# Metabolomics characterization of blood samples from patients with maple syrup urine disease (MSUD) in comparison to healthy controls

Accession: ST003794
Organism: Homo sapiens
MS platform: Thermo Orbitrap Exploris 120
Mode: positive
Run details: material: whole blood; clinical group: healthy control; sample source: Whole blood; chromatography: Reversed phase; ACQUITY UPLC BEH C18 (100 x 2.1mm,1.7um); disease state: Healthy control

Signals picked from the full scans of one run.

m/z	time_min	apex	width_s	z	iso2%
482.811	1.02	1.1e5	4	-	-
99.531	1.03	7.6e5	28	-	-
530.129	1.03	3.0e5	2	-	-
338.643	1.03	1.5e5	3	-	-
156.966	1.03	1.5e5	5	-	-
149.953	1.03	1.2e5	7	-	-
73.275	1.03	1.2e5	1	-	-
110.020	1.03	1.1e5	6	-	-
123.044	1.03	1.4e6	4	1	-
119.049	1.03	9.3e5	3	-	-
100.014	1.03	9.6e4	8	-	-
363.155	1.04	5.2e5	2	-	-
200.128	1.04	5.0e5	3	-	-
183.078	1.04	4.5e5	4	-	-
101.509	1.04	1.0e5	2	-	-
472.102	1.04	9.6e4	2	-	-
584.307	1.04	4.0e5	3	1	-
102.034	1.04	1.9e5	9	-	-
338.040	1.04	1.7e5	2	-	-
625.640	1.04	1.6e5	4	-	-
77.021	1.04	1.3e5	1	-	-
477.832	1.04	1.0e5	4	-	-
334.043	1.05	7.4e5	11	-	-
308.069	1.05	3.5e5	1	-	-
158.003	1.05	2.9e5	10	-	-
170.096	1.05	2.2e5	5	-	-
177.087	1.05	2.1e5	6	-	-
167.013	1.05	1.6e5	9	-	-
195.993	1.05	1.4e5	11	-	-
73.275	1.05	1.1e5	2	-	-
479.584	1.05	9.9e5	12	-	-
125.986	1.05	5.8e5	38	-	-
307.593	1.05	4.5e5	2	-	-
364.117	1.05	3.6e5	11	-	-
108.518	1.05	3.3e5	2	-	-
374.240	1.05	3.1e5	4	-	-
143.997	1.05	3.1e5	16	-	-
100.076	1.05	2.7e5	15	-	-
669.079	1.05	2.7e5	4	-	-
113.964	1.05	2.2e5	30	-	-
177.033	1.05	1.9e5	2	-	-
245.059	1.05	1.7e5	6	-	-
959.165	1.05	1.6e5	2	-	-
275.567	1.06	1.3e6	5	-	-
68.241	1.06	9.7e5	2	-	-
335.043	1.06	9.7e5	7	2	-
111.020	1.06	5.5e5	9	-	-
632.634	1.06	4.7e5	4	2	-
355.074	1.06	4.6e5	5	-	-
70.013	1.06	3.9e5	4	-	-
68.351	1.06	3.7e5	1	-	-
153.291	1.06	3.0e5	2	-	-
625.139	1.06	2.8e5	4	-	-
83.536	1.06	2.8e5	2	-	-
938.209	1.06	1.7e5	3	-	-
231.044	1.06	1.6e5	2	-	-
189.087	1.06	1.5e5	2	-	-
508.196	1.06	1.2e5	3	-	-
150.014	1.06	1.1e5	9	-	-
919.236	1.06	1.4e6	4	2	-
587.037	1.06	5.6e5	7	2	-
336.040	1.06	5.2e5	4	-	-
77.021	1.06	2.6e5	2	-	-
947.195	1.06	2.1e5	3	-	-
276.565	1.06	1.5e5	3	-	-
671.075	1.06	1.5e5	2	-	-
270.069	1.06	1.5e5	4	-	-
968.220	1.06	1.2e5	2	-	-
182.962	1.06	9.8e4	2	-	-
639.615	1.07	7.7e5	4	1	-
309.078	1.07	6.4e5	5	2	-
84.044	1.07	5.3e5	4	-	-
76.896	1.07	4.9e5	5	-	-
205.118	1.07	3.9e5	3	-	-
76.770	1.07	3.9e5	5	-	-
298.078	1.07	3.1e5	5	-	-
312.046	1.07	2.7e5	4	-	-
310.086	1.07	1.5e5	5	-	-
670.079	1.07	1.4e5	2	-	-
139.123	1.07	1.2e5	4	-	-
322.077	1.07	9.9e5	4	-	-
920.236	1.07	8.0e5	3	2	-
339.056	1.07	6.1e5	5	-	-
632.133	1.07	5.6e5	4	-	-
308.070	1.07	5.0e5	4	-	-
635.142	1.07	4.9e5	10	-	-
331.541	1.07	4.7e5	6	-	-
538.128	1.07	4.6e5	3	-	-
352.081	1.07	4.1e5	2	-	-
68.351	1.07	3.9e5	2	-	-
329.159	1.07	3.4e5	5	-	-
191.049	1.07	3.1e5	2	-	-
667.078	1.07	3.1e5	3	-	-
327.054	1.07	3.0e5	6	-	-
121.065	1.07	2.9e5	9	-	-
276.069	1.07	2.8e5	5	-	-
153.291	1.07	2.5e5	2	-	-
945.692	1.07	1.5e5	3	2	-
243.043	1.07	1.3e5	3	-	-
307.572	1.07	1.5e6	4	2	-
298.570	1.07	1.4e6	4	2	-
651.106	1.07	4.2e5	6	-	-
711.127	1.07	3.8e5	11	-	-
299.568	1.07	3.1e5	1	-	-
334.544	1.07	2.6e5	4	-	-
179.049	1.07	2.0e5	4	-	-
204.089	1.07	1.2e5	8	-	-
269.567	1.08	5.7e5	5	-	-
242.562	1.08	4.4e5	5	2	-
666.071	1.08	4.0e5	5	-	-
303.031	1.08	3.1e5	4	-	-
151.035	1.08	3.1e5	2	-	-
77.021	1.08	2.4e5	2	-	-
879.119	1.08	2.0e5	5	-	-
336.542	1.08	1.4e5	5	-	-
83.038	1.08	1.4e5	10	-	-
311.544	1.08	9.4e5	6	-	-
333.539	1.08	5.9e5	4	-	-
480.086	1.08	5.1e5	4	2	-
640.117	1.08	4.1e5	4	1	-
958.162	1.08	3.3e5	2	-	-
501.980	1.08	2.8e5	4	-	-
486.113	1.08	2.7e5	4	-	-
91.028	1.08	2.5e5	5	-	-
381.090	1.08	2.4e5	4	-	-
145.954	1.08	1.9e5	5	-	-
323.080	1.08	1.7e5	3	-	-
131.053	1.08	1.3e5	2	-	-
319.062	1.09	5.2e5	6	-	-
466.519	1.09	3.6e5	5	2	-
90.507	1.09	2.0e5	2	-	-
440.063	1.09	1.8e5	6	-	-
160.097	1.09	1.7e5	1	-	-
74.060	1.09	1.4e5	7	-	-
171.993	1.09	1.3e5	29	-	-
318.068	1.09	5.2e5	7	2	-
309.585	1.09	3.3e5	4	-	-
332.043	1.09	1.9e5	2	-	-
636.144	1.09	1.5e5	1	-	-
332.057	1.09	1.3e5	3	-	-
132.077	1.09	1.1e5	4	-	-
282.279	1.10	1.2e5	28	-	-
189.087	1.10	9.7e4	2	-	-
159.965	1.10	9.6e4	7	-	-
248.149	1.10	6.4e5	3	1	-
307.062	1.10	5.7e5	6	-	-
362.100	1.10	3.8e5	3	-	-
293.109	1.10	2.6e5	12	-	-
307.004	1.10	1.7e5	3	-	-
355.012	1.10	1.5e5	17	-	-
363.155	1.10	1.3e5	1	-	-
174.128	1.10	1.2e5	2	-	-
319.564	1.10	1.2e5	7	-	-
652.110	1.10	1.1e5	2	-	-
83.086	1.10	1.1e5	5	-	-
385.129	1.10	9.8e4	2	-	-
141.959	1.11	8.5e5	19	-	-
307.122	1.11	2.0e5	4	-	-
109.515	1.11	1.3e5	7	-	-
198.053	1.11	1.1e5	2	-	-
670.079	1.11	1.1e5	2	-	-
139.123	1.11	1.0e5	7	-	-
142.991	1.11	9.8e4	4	-	-
181.026	1.11	3.9e5	5	-	-
226.084	1.11	2.3e5	3	-	-
502.480	1.11	1.6e5	2	-	-
235.932	1.11	1.5e5	9	-	-
293.107	1.11	2.0e5	11	-	-
221.092	1.12	3.0e5	3	-	-
101.509	1.12	1.1e5	5	-	-
176.013	1.12	1.1e5	5	-	-
260.161	1.12	2.9e5	3	-	-
82.537	1.13	7.6e5	12	-	-
169.097	1.13	3.7e5	3	-	-
308.071	1.13	2.3e5	5	-	-
289.966	1.13	1.5e5	4	-	-
84.960	1.13	1.4e5	8	-	-
87.004	1.13	1.0e5	4	-	-
162.967	1.13	3.2e5	4	-	-
247.129	1.13	2.3e5	4	-	-
283.263	1.13	1.7e5	29	-	-
459.036	1.13	1.3e5	6	-	-
204.123	1.13	9.6e4	4	-	-
351.527	1.14	1.2e5	8	-	-
316.077	1.14	1.4e5	9	-	-
182.088	1.14	1.3e5	2	-	-
88.023	1.15	6.9e5	31	-	-
269.161	1.15	2.6e5	5	-	-
547.054	1.15	1.2e5	7	-	-
71.029	1.15	1.2e5	4	-	-
182.087	1.15	1.6e5	1	-	-
256.264	1.15	1.0e5	5	-	-
359.107	1.16	4.3e5	5	-	-
480.585	1.16	1.2e5	7	-	-
186.956	1.16	8.4e5	8	-	-
307.596	1.16	4.0e5	3	-	-
117.055	1.16	1.1e5	6	-	-
130.967	1.17	2.9e5	9	-	-
293.088	1.17	1.8e5	4	-	-
237.432	1.17	1.1e5	5	-	-
83.038	1.17	9.8e4	6	-	-
360.905	1.17	1.1e5	1	-	-
185.983	1.18	4.3e5	37	-	-
182.985	1.18	3.9e5	37	-	-
307.574	1.18	3.6e5	2	-	-
143.997	1.18	3.1e5	24	-	-
83.536	1.18	1.4e5	3	-	-
307.108	1.18	2.2e5	3	-	-
233.150	1.19	1.4e5	4	-	-
245.936	1.19	1.3e5	6	-	-
128.071	1.20	1.8e5	4	-	-
293.088	1.20	1.6e5	7	-	-
361.222	1.20	1.3e5	8	-	-
68.241	1.20	1.1e5	4	-	-
404.236	1.20	4.3e5	28	1	-
317.084	1.20	2.4e5	27	-	-
155.082	1.20	2.7e5	3	-	-
255.232	1.20	1.2e5	7	-	-
380.112	1.20	9.8e4	5	-	-
307.575	1.21	2.6e5	1	-	-
171.113	1.21	8.8e5	4	1	-
130.967	1.21	2.3e5	3	-	-
90.055	1.21	2.0e5	5	-	-
114.055	1.21	1.1e5	8	-	-
205.064	1.22	3.3e5	3	-	-
166.026	1.22	1.4e5	11	-	-
87.044	1.22	1.3e5	5	-	-
69.070	1.23	2.6e5	4	-	-
398.061	1.23	9.6e4	4	-	-
534.328	1.23	2.7e5	5	1	-
307.074	1.24	7.7e5	4	-	-
134.106	1.24	2.9e5	4	-	-
477.104	1.24	1.5e5	4	-	-
176.038	1.24	1.4e5	6	-	-
70.013	1.25	6.5e5	4	-	-
186.956	1.26	7.5e5	4	-	-
383.077	1.26	1.0e5	5	-	-
344.102	1.30	1.3e5	4	-	-
149.953	1.30	1.0e5	13	-	-
322.107	1.30	2.4e5	4	-	-
338.101	1.30	1.1e5	2	-	-
297.083	1.30	9.7e4	18	-	-
223.523	1.30	9.6e4	8	-	-
184.986	1.30	1.2e6	6	-	-
223.988	1.31	3.4e5	42	-	-
247.129	1.31	1.5e5	4	-	-
343.094	1.31	1.1e5	5	-	-
182.962	1.31	9.8e4	10	-	-
128.019	1.31	2.9e5	30	-	-
99.512	1.32	9.8e5	9	-	-
70.013	1.33	7.3e5	5	-	-
237.087	1.33	1.1e5	3	-	-
87.081	1.34	1.3e6	6	-	-
101.096	1.34	3.7e5	28	-	-
185.092	1.34	1.1e5	4	-	-
186.956	1.34	1.1e6	8	-	-
235.933	1.34	1.4e5	9	-	-
199.988	1.34	1.2e5	29	-	-
467.801	1.34	1.0e5	1	-	-
329.096	1.35	1.5e5	5	-	-
141.959	1.36	8.1e5	11	-	-
199.083	1.36	9.8e4	5	-	-
534.328	1.37	2.6e5	5	1	-
472.098	1.37	1.5e5	4	-	-
114.074	1.38	2.5e5	30	-	-
480.149	1.38	1.3e5	4	-	-
398.061	1.38	2.2e5	4	-	-
477.104	1.39	3.3e5	4	-	-
154.084	1.39	1.4e5	4	-	-
221.982	1.40	1.0e5	3	-	-
132.105	1.41	6.8e5	4	-	-
172.977	1.41	2.3e5	28	-	-
130.967	1.41	2.2e5	11	-	-
379.104	1.41	1.6e5	8	-	-
288.949	1.41	1.3e5	21	-	-
485.812	1.41	1.0e5	2	-	-
141.959	1.41	7.6e5	1	-	-
161.970	1.42	4.1e5	21	-	-
515.111	1.42	1.1e5	5	-	-
389.107	1.43	1.4e5	6	2	-
388.611	1.43	6.2e5	8	-	-
144.957	1.43	3.1e5	28	-	-
184.986	1.44	1.1e6	3	-	-
184.986	1.46	1.2e6	3	-	-
141.959	1.46	8.0e5	6	-	-
186.981	1.46	4.8e5	29	-	-
337.889	1.46	1.2e5	19	-	-
87.081	1.47	1.2e6	5	-	-
186.956	1.47	1.1e6	3	-	-
236.930	1.47	8.7e5	28	-	-
135.945	1.47	4.0e5	17	-	-
161.970	1.47	4.8e5	8	-	-
148.977	1.47	3.4e5	22	-	-
143.959	1.47	2.8e5	26	-	-
130.967	1.47	2.1e5	4	-	-
156.966	1.47	1.7e5	21	-	-
140.996	1.48	2.1e5	31	-	-
159.969	1.48	4.9e5	26	-	-
132.099	1.48	1.8e5	2	-	-
367.991	1.48	1.5e5	10	-	-
166.026	1.49	1.2e5	9	-	-
344.014	1.49	1.3e5	11	-	-
293.087	1.50	1.6e5	6	-	-
223.064	1.51	3.6e5	31	1	-
454.816	1.51	2.5e5	17	-	-
232.980	1.51	2.4e5	4	-	-
347.012	1.51	1.9e5	7	-	-
209.964	1.51	9.5e4	4	-	-
118.943	1.51	1.1e5	17	-	-
163.965	1.52	2.0e5	26	-	-
130.967	1.52	1.5e5	3	-	-
84.045	1.52	1.3e5	9	-	-
118.086	1.53	8.2e5	5	-	-
141.959	1.53	6.9e5	4	-	-
294.096	1.53	2.3e5	5	-	-
184.986	1.53	1.1e6	2	-	-
560.079	1.53	2.7e5	2	1	-
293.087	1.53	2.1e5	5	-	-
349.018	1.53	1.8e5	7	-	-
268.104	1.53	1.4e5	4	-	-
73.275	1.53	9.5e4	4	-	-
428.037	1.54	1.3e6	4	1	3
526.954	1.55	2.0e5	3	-	-
176.972	1.55	8.0e5	12	1	-
163.940	1.55	4.7e5	4	-	-
365.883	1.55	4.0e5	23	-	-
578.925	1.55	1.3e5	4	-	-
477.832	1.55	1.2e5	12	-	-
79.018	1.56	1.3e6	1	-	-
184.986	1.56	1.1e6	1	-	-
74.096	1.56	1.1e6	20	1	-
606.920	1.56	7.7e5	3	1	5
482.811	1.56	4.0e5	11	-	-
162.967	1.56	3.2e5	22	-	-
448.291	1.56	3.0e5	12	1	-
114.972	1.56	2.4e5	12	-	-
153.956	1.56	2.0e5	14	-	-
372.545	1.56	1.1e6	1	2	-
323.069	1.57	1.5e6	1	-	-
516.728	1.57	1.4e6	1	2	-
314.091	1.57	1.1e6	1	-	-
438.585	1.57	1.1e6	1	3	-
208.629	1.57	1.0e6	1	2	-
378.114	1.57	6.6e5	1	-	-
392.130	1.57	6.5e5	1	-	-
391.227	1.57	6.3e5	1	-	-
390.612	1.57	6.2e5	1	-	-
416.112	1.57	5.5e5	1	-	-
414.906	1.57	4.1e5	1	-	-
365.211	1.57	3.7e5	1	-	-
492.165	1.57	3.4e5	2	-	-
368.618	1.57	3.1e5	1	-	-
382.179	1.57	1.4e6	1	1	-
310.176	1.57	1.4e6	1	-	-
223.108	1.57	1.3e6	1	-	-
308.091	1.57	1.3e6	6	-	-
203.081	1.57	1.1e6	1	-	-
378.133	1.57	1.1e6	1	-	-
612.128	1.57	1.0e6	1	-	-
270.145	1.57	1.0e6	1	-	-
404.149	1.57	9.8e5	1	-	-
189.123	1.57	9.7e5	2	-	-
367.150	1.57	9.4e5	2	-	-
102.128	1.57	9.1e5	1	-	-
288.101	1.57	9.0e5	1	-	-
194.118	1.57	8.7e5	2	-	-
210.112	1.57	8.6e5	2	-	-
162.058	1.57	8.1e5	1	-	-
201.123	1.57	7.8e5	1	-	-
247.102	1.57	6.6e5	1	-	-
138.091	1.57	6.5e5	1	-	-
475.149	1.57	5.8e5	2	-	-
213.123	1.57	5.3e5	1	-	-
223.523	1.57	5.3e5	1	-	-
406.128	1.57	5.3e5	1	-	-
180.102	1.57	5.2e5	1	-	-
212.092	1.57	5.1e5	1	-	-
467.262	1.57	5.0e5	1	-	-
490.251	1.57	4.9e5	1	-	-
68.129	1.57	4.9e5	1	-	-
322.077	1.57	4.8e5	1	-	-
294.155	1.57	4.8e5	1	-	-
422.123	1.57	4.6e5	1	-	-
480.165	1.57	4.4e5	1	-	-
199.108	1.57	4.3e5	1	-	-
290.135	1.57	4.3e5	1	-	-
215.139	1.57	4.2e5	1	-	-
350.051	1.57	4.2e5	1	-	-
168.065	1.57	4.1e5	2	-	-
224.128	1.57	4.0e5	1	-	-
233.067	1.57	4.0e5	1	-	-
196.097	1.57	3.7e5	2	-	-
436.138	1.57	3.6e5	2	-	-
371.036	1.57	3.4e5	1	-	-
76.771	1.57	3.3e5	1	-	-
220.064	1.57	3.3e5	1	-	-
281.113	1.57	3.3e5	2	-	-
281.150	1.57	3.0e5	1	-	-
182.081	1.57	3.0e5	1	-	-
253.640	1.57	2.9e5	1	-	-
